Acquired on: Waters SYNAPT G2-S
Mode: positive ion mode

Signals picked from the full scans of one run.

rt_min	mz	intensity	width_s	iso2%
9.34	808.098	3.4e3	6	-
9.34	316.887	2.9e3	7	-
9.34	316.600	2.7e3	5	-
9.34	650.473	2.5e3	6	-
9.34	659.461	2.4e3	5	-
9.34	658.460	2.3e3	6	-
9.34	400.207	2.2e3	8	-
9.34	669.457	2.2e3	6	-
9.34	316.729	2.1e3	6	-
9.34	1030.704	1.9e3	6	15
9.34	492.850	1.6e3	6	-
9.34	60.080	1.6e3	6	-
9.34	335.226	1.5e3	6	-
9.34	317.479	1.5e3	4	-
9.34	1046.675	1.0e3	6	80
9.34	317.642	9.2e2	6	-
9.34	416.181	8.4e2	8	70
9.34	317.948	8.0e2	6	-
9.34	317.708	7.8e2	5	-
9.34	680.958	6.3e2	7	-
9.34	952.757	6.3e2	6	-
9.38	316.351	9.9e3	7	-
9.38	316.879	2.5e3	8	-
9.38	316.772	1.1e3	8	-
9.38	733.428	9.5e2	8	-
9.38	1036.725	7.0e2	7	-
9.40	316.373	2.6e4	8	-
9.40	715.438	1.0e3	6	-
9.40	316.135	8.5e2	8	-
9.40	316.858	6.6e2	9	-
9.41	338.236	8.1e3	9	-
9.41	345.092	1.5e4	6	-
9.41	714.425	2.6e3	3	15
9.41	721.474	1.1e3	9	-
9.41	280.164	1.1e3	10	-
9.41	316.604	8.1e2	3	-
9.43	213.149	6.6e3	5	-
9.43	316.280	1.9e3	3	-
9.43	686.431	1.2e3	3	-
9.44	354.210	1.7e3	6	-
9.46	295.136	8.7e2	7	-
9.50	218.157	1.1e3	5	-
9.51	330.269	7.9e2	4	-
9.51	277.088	7.8e2	3	-
9.52	163.077	2.0e3	4	-
9.52	105.034	1.4e3	4	-
9.53	261.114	2.4e4	4	2
9.54	273.171	6.9e2	2	-
9.54	118.066	6.3e2	6	-
9.55	229.145	6.3e2	15	-
9.59	84.960	6.5e2	22	-
9.62	96.962	1.4e3	48	-
9.67	283.156	1.1e3	7	-
9.68	149.025	7.5e2	2	-
9.69	259.098	9.5e2	4	-
9.71	215.128	7.3e2	17	-
9.73	250.182	2.1e3	7	-
9.73	330.269	1.5e3	3	-
9.74	192.141	2.1e3	4	-
9.76	308.212	9.6e2	12	-
9.77	158.156	7.9e2	4	-
9.78	181.124	8.7e2	4	-
9.81	259.098	1.1e3	6	-
9.83	365.283	3.1e3	5	-
9.83	381.257	6.0e3	3	13
9.83	240.236	4.0e3	4	-
9.84	365.177	9.1e2	4	-
9.84	381.150	8.8e2	3	-
9.87	137.989	8.4e2	3	-
9.87	343.301	1.1e3	5	-
9.87	191.145	7.4e2	11	-
9.88	97.969	6.6e2	6	-
9.91	239.094	7.4e2	3	-
9.93	289.182	1.4e3	4	-
9.93	249.189	1.7e3	5	-
9.93	288.295	1.3e3	5	-
9.94	305.156	8.1e2	5	-
9.94	200.239	6.9e2	4	-
9.95	158.156	5.1e3	4	-
9.95	244.267	2.6e3	4	-
9.95	84.960	6.3e2	11	-
9.96	288.258	7.2e2	3	-
9.97	381.185	1.1e3	5	-
9.99	365.210	1.9e3	4	-
9.99	325.218	2.1e3	4	-
10.01	225.151	8.0e2	3	-
10.05	214.256	2.7e3	6	-
10.05	288.294	4.3e3	5	-
10.05	172.172	2.1e3	4	-
10.05	239.092	7.2e2	12	-
10.06	628.236	6.8e2	2	-
10.07	289.298	7.4e2	4	-
10.08	271.192	3.7e3	4	-
10.08	627.231	1.5e3	3	-
10.08	230.251	2.7e3	4	-
10.08	611.257	1.1e3	5	-
10.09	244.267	2.8e3	5	-
10.09	228.272	1.8e3	6	-
10.13	409.169	1.2e4	5	4
10.14	425.144	2.7e4	5	10
